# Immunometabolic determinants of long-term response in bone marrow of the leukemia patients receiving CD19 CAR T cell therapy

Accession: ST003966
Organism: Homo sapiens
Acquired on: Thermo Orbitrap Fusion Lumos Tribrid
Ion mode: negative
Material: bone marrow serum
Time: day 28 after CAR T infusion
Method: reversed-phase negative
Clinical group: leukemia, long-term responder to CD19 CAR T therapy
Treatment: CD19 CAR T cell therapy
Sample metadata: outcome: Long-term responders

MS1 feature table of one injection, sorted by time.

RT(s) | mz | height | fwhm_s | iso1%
346 | 390.0158 | 1.9e5 | 3 | -
346 | 317.0629 | 1.8e5 | 3 | -
346 | 451.1365 | 1.7e5 | 2 | -
346 | 499.0667 | 1.6e5 | 2 | -
346 | 778.1661 | 1.6e5 | 2 | -
346 | 620.0825 | 1.6e5 | 3 | -
346 | 130.0661 | 1.5e5 | 2 | -
346 | 152.1168 | 6.7e5 | 4 | -
346 | 425.0086 | 4.4e5 | 4 | 23
346 | 121.0444 | 3.8e5 | 17 | -
346 | 346.9920 | 1.7e5 | 4 | -
348 | 176.0387 | 2.2e5 | 3 | -
351 | 279.0986 | 4.1e5 | 2 | 13
351 | 261.0881 | 2.8e5 | 2 | -
351 | 331.0609 | 1.7e5 | 3 | -
351 | 161.0820 | 1.5e5 | 4 | -
351 | 324.0728 | 1.5e5 | 3 | -
351 | 301.0809 | 1.5e5 | 2 | -
352 | 249.0381 | 2.7e5 | 3 | -
352 | 873.3481 | 2.3e5 | 3 | 36
352 | 288.9835 | 1.9e5 | 3 | -
353 | 135.0452 | 2.1e5 | 3 | -
353 | 163.0401 | 1.6e5 | 3 | -
354 | 266.9238 | 1.5e5 | 50 | -
356 | 328.8946 | 2.1e5 | 49 | -
357 | 465.1630 | 6.0e5 | 3 | 22
358 | 248.9189 | 6.0e5 | 50 | -
358 | 132.8679 | 1.5e5 | 31 | -
358 | 160.8422 | 5.2e5 | 31 | -
358 | 315.8641 | 2.9e5 | 49 | -
358 | 334.9115 | 2.7e5 | 37 | -
358 | 352.8747 | 1.5e5 | 31 | -
359 | 162.8392 | 4.9e5 | 31 | 5
359 | 188.9077 | 4.5e5 | 49 | -
359 | 202.9133 | 4.0e5 | 50 | -
359 | 195.8111 | 3.3e5 | 9 | -
359 | 199.8050 | 1.9e5 | 10 | -
359 | 291.1088 | 1.8e5 | 2 | -
359 | 190.9046 | 1.7e5 | 50 | -
359 | 222.0773 | 2.6e5 | 2 | -
361 | 259.1300 | 6.3e5 | 2 | -
362 | 232.0650 | 2.6e5 | 2 | -
362 | 124.1219 | 1.7e5 | 3 | -
363 | 925.4518 | 5.6e5 | 2 | 44
364 | 158.0824 | 3.6e5 | 3 | -
364 | 170.8333 | 2.3e5 | 31 | -
364 | 190.0544 | 2.2e5 | 3 | -
365 | 230.9970 | 1.7e5 | 3 | -
365 | 822.2919 | 4.4e5 | 2 | 34
365 | 724.2442 | 1.9e5 | 2 | 45
368 | 142.0663 | 4.0e5 | 2 | -
368 | 186.0561 | 3.7e5 | 2 | -
368 | 265.8510 | 1.9e5 | 31 | -
369 | 293.1145 | 5.7e5 | 2 | -
369 | 708.2494 | 1.6e5 | 2 | -
370 | 648.3009 | 3.7e5 | 3 | 34
370 | 257.8193 | 5.5e5 | 26 | -
370 | 255.8223 | 5.5e5 | 26 | -
370 | 197.8081 | 4.9e5 | 9 | -
370 | 205.8397 | 4.7e5 | 25 | -
370 | 207.8368 | 4.4e5 | 22 | -
370 | 195.8111 | 3.6e5 | 10 | -
370 | 125.8732 | 1.9e5 | 31 | -
370 | 259.8162 | 1.7e5 | 26 | -
372 | 258.0442 | 5.3e5 | 3 | -
372 | 219.8455 | 4.3e5 | 31 | -
372 | 215.8685 | 4.0e5 | 31 | -
372 | 256.9552 | 3.5e5 | 88 | -
372 | 221.8425 | 3.2e5 | 31 | -
372 | 229.8743 | 2.6e5 | 37 | -
372 | 217.8656 | 2.6e5 | 31 | -
373 | 612.3009 | 1.9e5 | 2 | -
374 | 534.2572 | 7.2e5 | 3 | 32
374 | 1427.7523 | 1.7e5 | 2 | 126
376 | 195.8110 | 1.5e5 | 3 | -
377 | 1075.5183 | 9.1e5 | 2 | 60
377 | 537.2558 | 4.3e5 | 2 | 58
378 | 206.9727 | 6.9e5 | 312 | 6
378 | 146.9386 | 4.3e5 | 93 | -
378 | 330.0291 | 1.9e5 | 3 | -
379 | 620.7517 | 1.0e6 | 2 | 60
379 | 1226.5411 | 6.8e5 | 2 | 53
379 | 631.7440 | 5.9e5 | 2 | 104
379 | 129.0557 | 5.1e5 | 29 | -
379 | 630.7568 | 4.7e5 | 2 | 54
379 | 619.7655 | 4.2e5 | 2 | -
379 | 643.7325 | 4.0e5 | 2 | -
379 | 639.2238 | 3.1e5 | 2 | 118
379 | 1205.0604 | 3.0e5 | 2 | -
379 | 642.7442 | 3.0e5 | 2 | -
379 | 650.7289 | 2.4e5 | 2 | 97
379 | 641.7471 | 2.2e5 | 2 | -
379 | 666.7353 | 2.1e5 | 2 | -
379 | 285.9085 | 1.9e5 | 91 | -
379 | 1248.5227 | 1.8e5 | 2 | -
379 | 121.0444 | 3.4e5 | 21 | -
379 | 695.7857 | 2.6e5 | 3 | 74
379 | 201.0768 | 1.6e5 | 12 | -
380 | 641.2789 | 6.8e5 | 2 | 77
380 | 498.2572 | 6.6e5 | 2 | -
380 | 704.7684 | 6.5e5 | 3 | 70
380 | 539.7087 | 6.0e5 | 2 | 64
380 | 508.7448 | 4.6e5 | 2 | 67
380 | 700.2598 | 4.5e5 | 2 | 104
380 | 1261.5821 | 3.9e5 | 2 | -
380 | 1348.6139 | 2.9e5 | 2 | -
380 | 535.2008 | 2.7e5 | 2 | -
380 | 1072.4134 | 2.4e5 | 2 | -
380 | 178.2961 | 2.3e5 | 5 | -
380 | 692.7797 | 2.0e5 | 2 | -
380 | 661.7533 | 1.7e5 | 2 | 77
380 | 1081.4266 | 1.7e5 | 2 | -
380 | 715.7590 | 1.7e5 | 3 | -
381 | 777.8267 | 3.6e5 | 2 | 91
381 | 171.0122 | 6.3e5 | 3 | -
382 | 160.8421 | 3.9e5 | 3 | -
382 | 363.1198 | 2.2e5 | 2 | -
382 | 170.8334 | 1.5e5 | 2 | -
383 | 197.0432 | 6.9e5 | 3 | -
383 | 178.0510 | 6.7e5 | 3 | -
383 | 282.9937 | 5.8e5 | 3 | -
383 | 319.9836 | 4.0e5 | 3 | -
383 | 259.0135 | 2.4e5 | 3 | -
383 | 187.0144 | 2.0e5 | 3 | -
383 | 118.9925 | 1.5e5 | 67 | -
383 | 178.2984 | 1.2e6 | 3 | -
383 | 145.9309 | 8.7e5 | 330 | -
383 | 165.0194 | 8.4e5 | 9 | 12
383 | 722.3145 | 5.1e5 | 3 | 58
383 | 159.0663 | 4.6e5 | 18 | -
383 | 182.8291 | 4.5e5 | 2 | -
383 | 772.2763 | 4.0e5 | 2 | 133
383 | 188.9981 | 3.9e5 | 43 | -
383 | 756.7755 | 3.7e5 | 2 | 138
383 | 792.2632 | 3.3e5 | 3 | -
383 | 182.9543 | 3.2e5 | 2 | -
383 | 779.7570 | 3.1e5 | 2 | 81
383 | 793.2450 | 3.0e5 | 3 | 62
383 | 791.2579 | 3.0e5 | 2 | 50
383 | 780.3040 | 2.6e5 | 2 | 91
383 | 182.8343 | 2.6e5 | 2 | -
383 | 789.2402 | 2.1e5 | 2 | -
383 | 235.0034 | 1.9e5 | 2 | -
383 | 797.7414 | 1.7e5 | 2 | -
383 | 112.9879 | 1.6e5 | 2 | -
383 | 199.9404 | 1.6e5 | 144 | -
384 | 784.2640 | 5.8e5 | 3 | 72
384 | 178.2938 | 4.7e5 | 2 | -
384 | 775.7619 | 4.6e5 | 2 | 145
384 | 121.0295 | 3.4e5 | 21 | -
384 | 812.2459 | 2.4e5 | 2 | 58
384 | 204.9731 | 1.6e5 | 23 | -
385 | 114.9516 | 5.3e5 | 5 | -
386 | 331.0913 | 7.2e5 | 2 | -
386 | 145.0619 | 6.1e5 | 3 | -
386 | 130.9926 | 3.0e5 | 29 | -
386 | 417.0423 | 2.8e5 | 2 | -
386 | 371.0365 | 1.8e5 | 2 | -
386 | 363.0287 | 1.5e5 | 2 | -
387 | 217.8656 | 2.7e5 | 36 | -
388 | 949.3915 | 5.5e5 | 3 | 52
388 | 215.8685 | 3.9e5 | 5 | -
388 | 197.8081 | 2.0e5 | 4 | -
388 | 474.1922 | 1.6e5 | 2 | -
388 | 207.8367 | 3.0e5 | 5 | -
388 | 205.8397 | 2.9e5 | 5 | -
389 | 261.0074 | 6.8e5 | 3 | 10
389 | 469.2097 | 2.2e5 | 2 | -
389 | 763.3274 | 1.1e6 | 2 | 41
389 | 142.9466 | 3.5e5 | 48 | -
390 | 828.8005 | 1.0e6 | 2 | 68
390 | 848.7737 | 7.0e5 | 2 | 66
390 | 825.7937 | 6.0e5 | 2 | 79
390 | 844.2657 | 5.6e5 | 2 | 90
390 | 836.7844 | 4.7e5 | 2 | 85
390 | 856.7802 | 3.3e5 | 2 | 92
390 | 178.2968 | 3.3e5 | 5 | -
390 | 859.7647 | 2.4e5 | 2 | 73
390 | 352.8538 | 2.2e5 | 89 | -
390 | 845.7710 | 2.1e5 | 2 | -
390 | 855.7589 | 2.0e5 | 2 | -
390 | 864.2399 | 1.7e5 | 2 | -
390 | 847.7748 | 1.5e5 | 2 | -
391 | 603.7330 | 2.0e5 | 2 | -
392 | 782.2914 | 7.0e5 | 3 | 69
392 | 835.3485 | 5.4e5 | 2 | 46
392 | 802.2656 | 2.4e5 | 2 | 74
392 | 797.7566 | 1.8e5 | 2 | 127
393 | 277.1557 | 8.0e5 | 2 | -
394 | 768.8216 | 4.8e5 | 2 | 80
394 | 671.2665 | 2.6e5 | 2 | -
395 | 215.0924 | 4.6e5 | 14 | 13
395 | 1402.0016 | 2.3e5 | 2 | -
395 | 1402.3366 | 2.2e5 | 2 | -
395 | 801.8390 | 2.7e5 | 3 | 70
395 | 273.0074 | 2.2e5 | 3 | -
396 | 1089.4135 | 1.0e6 | 3 | 53
396 | 555.1939 | 2.4e5 | 2 | -
396 | 575.1674 | 1.6e5 | 2 | -
396 | 319.9838 | 7.4e5 | 4 | 13
396 | 259.0136 | 5.0e5 | 4 | 9
396 | 265.0307 | 2.3e5 | 4 | -
396 | 273.9781 | 2.3e5 | 4 | -
396 | 299.9263 | 1.8e5 | 3 | -
396 | 343.0712 | 1.6e5 | 3 | -
396 | 404.0416 | 1.5e5 | 3 | -
397 | 282.9938 | 1.1e6 | 4 | 8
397 | 281.1006 | 1.0e6 | 3 | 12
397 | 187.0144 | 3.3e5 | 5 | -
397 | 203.0020 | 2.6e5 | 3 | -
397 | 274.9859 | 2.2e5 | 4 | -
397 | 236.9884 | 2.1e5 | 5 | -
397 | 309.9552 | 1.7e5 | 4 | -
397 | 367.0514 | 1.7e5 | 3 | -
397 | 349.9086 | 1.6e5 | 3 | -
397 | 291.0302 | 1.5e5 | 3 | -
398 | 219.8455 | 5.3e5 | 34 | -
398 | 160.8421 | 4.8e5 | 35 | -
398 | 162.8392 | 4.8e5 | 41 | -
398 | 221.8425 | 3.2e5 | 35 | -
398 | 125.8732 | 2.0e5 | 31 | -
398 | 164.8362 | 1.6e5 | 31 | -
398 | 364.0475 | 2.0e5 | 3 | -
399 | 527.6925 | 1.1e6 | 3 | 53
399 | 1056.3923 | 6.4e5 | 3 | 53
399 | 279.9896 | 4.0e5 | 3 | -
399 | 446.9943 | 2.3e5 | 3 | -
399 | 365.9406 | 1.6e5 | 3 | -
400 | 379.1276 | 9.2e5 | 2 | -
400 | 463.2204 | 5.5e5 | 2 | 21
400 | 225.8974 | 4.3e5 | 90 | -
400 | 419.0734 | 4.1e5 | 2 | -
400 | 456.0632 | 3.7e5 | 2 | -
400 | 162.9825 | 2.4e5 | 85 | -
400 | 227.8945 | 1.5e5 | 90 | -
400 | 827.3223 | 6.8e5 | 2 | 45
400 | 774.8228 | 2.7e5 | 3 | 74
401 | 688.7858 | 7.1e5 | 3 | 70
401 | 919.4173 | 2.9e5 | 2 | -
401 | 622.2097 | 1.8e5 | 2 | -
401 | 606.7446 | 4.4e5 | 3 | 66
401 | 1192.5130 | 3.6e5 | 2 | 49
401 | 626.7178 | 2.1e5 | 2 | -
402 | 131.0713 | 9.6e5 | 8 | 7
402 | 1105.4808 | 4.1e5 | 2 | -
402 | 186.1136 | 3.9e5 | 3 | -
402 | 534.7170 | 3.8e5 | 2 | -
402 | 713.2795 | 3.7e5 | 2 | -
402 | 554.6899 | 3.3e5 | 2 | 81
402 | 1070.4418 | 2.2e5 | 2 | -
403 | 578.2471 | 6.8e5 | 3 | -
403 | 280.9930 | 4.6e5 | 2 | -
403 | 282.9911 | 4.3e5 | 2 | -
404 | 1127.4293 | 1.2e6 | 2 | 59
404 | 942.3489 | 8.3e5 | 2 | 46
404 | 574.2017 | 3.9e5 | 2 | 72
404 | 585.1694 | 2.0e5 | 2 | -
404 | 589.6674 | 1.8e5 | 2 | -
404 | 612.7458 | 2.3e5 | 2 | -
405 | 679.7228 | 8.3e5 | 2 | 103
405 | 684.2312 | 6.8e5 | 2 | 62
405 | 675.2486 | 6.3e5 | 2 | 59
405 | 1307.5392 | 5.5e5 | 2 | 79
405 | 672.2417 | 4.0e5 | 2 | 74
405 | 695.2218 | 3.8e5 | 2 | 73
405 | 690.7138 | 2.9e5 | 2 | 112
405 | 240.9813 | 2.3e5 | 3 | -
405 | 898.3594 | 2.0e5 | 2 | -
405 | 675.2237 | 1.7e5 | 2 | -
405 | 837.3275 | 3.4e5 | 2 | -
407 | 135.9021 | 1.5e5 | 88 | -
408 | 991.3418 | 4.2e5 | 3 | 59
408 | 456.2009 | 3.4e5 | 4 | 21
408 | 515.1400 | 1.9e5 | 3 | -
408 | 1013.3861 | 7.0e5 | 3 | 50
409 | 392.1829 | 3.4e5 | 2 | -
409 | 172.0980 | 2.8e5 | 2 | -
409 | 613.2377 | 1.1e6 | 3 | 54
409 | 762.2721 | 3.0e5 | 2 | -
410 | 259.8161 | 1.8e5 | 32 | -
411 | 195.0640 | 1.7e5 | 4 | -
412 | 626.2477 | 6.4e5 | 2 | 37
412 | 255.8222 | 5.8e5 | 34 | -
413 | 781.3510 | 2.3e5 | 2 | -
413 | 193.0700 | 1.5e5 | 3 | -
413 | 877.2988 | 5.1e5 | 3 | 43
413 | 739.7598 | 2.1e5 | 2 | 46
413 | 129.9363 | 1.7e5 | 66 | -
414 | 497.2045 | 4.6e5 | 2 | 26
415 | 158.9786 | 4.1e5 | 206 | -
416 | 257.8192 | 5.5e5 | 35 | -
416 | 205.8397 | 2.9e5 | 30 | -
416 | 134.8946 | 2.1e5 | 45 | -
416 | 242.9435 | 2.1e5 | 42 | -
416 | 265.8509 | 2.0e5 | 40 | -
416 | 146.9612 | 2.0e5 | 93 | -
416 | 563.7033 | 1.9e5 | 3 | 71
416 | 439.1614 | 1.6e5 | 2 | -
416 | 381.0764 | 1.6e5 | 2 | -
417 | 212.0023 | 6.4e5 | 3 | 9
417 | 195.8110 | 2.0e5 | 15 | -
418 | 170.8333 | 2.0e5 | 34 | -
418 | 599.2519 | 4.3e5 | 3 | 34
419 | 165.0557 | 9.0e5 | 3 | 11
419 | 679.7800 | 3.7e5 | 2 | 80
420 | 207.0856 | 5.6e5 | 2 | -
420 | 206.0822 | 5.6e5 | 2 | -
420 | 153.0193 | 2.3e5 | 2 | -
420 | 273.0979 | 2.0e5 | 19 | -
421 | 273.1244 | 4.2e5 | 2 | -
421 | 955.4896 | 1.7e5 | 3 | -
421 | 217.1081 | 4.7e5 | 4 | -
422 | 680.2278 | 8.2e5 | 2 | 68
422 | 211.0975 | 5.2e5 | 3 | -
422 | 703.2087 | 4.7e5 | 3 | 82
422 | 691.2193 | 4.1e5 | 2 | 112
422 | 698.7008 | 4.0e5 | 2 | 113
422 | 153.0194 | 3.7e5 | 6 | -
422 | 1345.4941 | 2.7e5 | 2 | -
422 | 277.0693 | 2.2e5 | 3 | -
422 | 706.2000 | 1.5e5 | 2 | -
424 | 209.9268 | 1.6e5 | 92 | -
425 | 239.9031 | 5.7e5 | 92 | -
425 | 245.0931 | 4.6e5 | 2 | -
425 | 272.0539 | 2.9e5 | 3 | -
425 | 194.9886 | 4.5e5 | 39 | -
425 | 223.0200 | 4.5e5 | 15 | -
425 | 152.9969 | 3.7e5 | 19 | -
425 | 748.7309 | 3.5e5 | 3 | 66
425 | 142.9926 | 3.4e5 | 16 | -
425 | 271.0211 | 3.1e5 | 13 | -
425 | 717.7328 | 3.1e5 | 5 | -
425 | 233.9308 | 2.7e5 | 93 | -
425 | 176.9980 | 2.7e5 | 67 | -
425 | 229.1080 | 2.7e5 | 4 | -
425 | 161.0456 | 2.5e5 | 155 | -
425 | 239.0148 | 2.2e5 | 14 | -
425 | 132.9907 | 2.0e5 | 13 | -
425 | 173.0031 | 2.0e5 | 17 | -
425 | 218.9885 | 1.9e5 | 17 | -
425 | 185.0819 | 1.9e5 | 10 | -
425 | 186.9824 | 1.9e5 | 7 | -
425 | 291.0084 | 1.9e5 | 15 | -
425 | 207.0082 | 1.8e5 | 14 | -
425 | 231.0086 | 1.8e5 | 15 | -
425 | 193.0094 | 1.7e5 | 14 | -
425 | 381.0188 | 1.7e5 | 3 | -
425 | 764.1982 | 1.7e5 | 4 | -
425 | 363.0288 | 1.7e5 | 7 | -
425 | 276.9927 | 1.7e5 | 15 | -
425 | 297.0003 | 1.6e5 | 15 | -
425 | 116.9957 | 1.6e5 | 16 | -
425 | 201.0768 | 1.6e5 | 5 | -
425 | 180.9918 | 1.5e5 | 15 | -
425 | 327.0109 | 1.5e5 | 14 | -
425 | 235.0034 | 1.5e5 | 6 | -
425 | 195.0074 | 1.5e5 | 9 | -
425 | 315.1451 | 1.5e5 | 13 | -
425 | 183.0074 | 1.5e5 | 8 | -
426 | 1416.5285 | 9.3e5 | 2 | 68
426 | 746.7349 | 8.8e5 | 3 | 102
426 | 127.0764 | 7.6e5 | 3 | -
426 | 130.9925 | 7.6e5 | 27 | -
426 | 174.1930 | 6.9e5 | 2 | -
426 | 738.2345 | 6.8e5 | 2 | -
426 | 687.7641 | 6.2e5 | 3 | 30
426 | 209.0042 | 6.0e5 | 27 | -
426 | 121.0444 | 5.8e5 | 143 | -
426 | 261.1343 | 5.7e5 | 2 | -
426 | 718.2326 | 5.6e5 | 3 | -
426 | 752.7475 | 5.4e5 | 2 | 93
426 | 722.2308 | 5.1e5 | 3 | 54
426 | 317.0068 | 4.9e5 | 3 | -
426 | 154.9515 | 4.6e5 | 2 | -
426 | 745.7579 | 4.5e5 | 2 | 85
426 | 174.3181 | 4.5e5 | 2 | -
426 | 741.2166 | 4.5e5 | 3 | 83
426 | 703.2293 | 4.3e5 | 2 | -
426 | 174.1977 | 4.3e5 | 2 | -
426 | 313.0320 | 4.1e5 | 3 | -
426 | 174.3226 | 4.0e5 | 2 | -
426 | 100.9336 | 3.6e5 | 39 | -
426 | 737.7353 | 3.6e5 | 3 | -
426 | 745.7155 | 3.4e5 | 3 | -
426 | 281.0252 | 3.1e5 | 3 | -
426 | 349.0131 | 2.9e5 | 6 | -
426 | 319.0034 | 2.8e5 | 2 | -
426 | 283.0208 | 2.7e5 | 2 | -
426 | 736.7436 | 2.7e5 | 3 | -
426 | 174.4436 | 2.7e5 | 2 | -
426 | 219.0086 | 2.7e5 | 2 | -
426 | 744.7269 | 2.7e5 | 3 | -
426 | 146.9875 | 2.7e5 | 13 | -
426 | 245.1031 | 2.5e5 | 3 | -
426 | 273.1342 | 2.3e5 | 8 | -
426 | 101.9410 | 2.2e5 | 92 | -
426 | 199.0022 | 2.1e5 | 3 | -
426 | 132.9235 | 2.1e5 | 41 | -
426 | 128.9968 | 2.0e5 | 13 | -
426 | 144.0665 | 1.9e5 | 3 | -
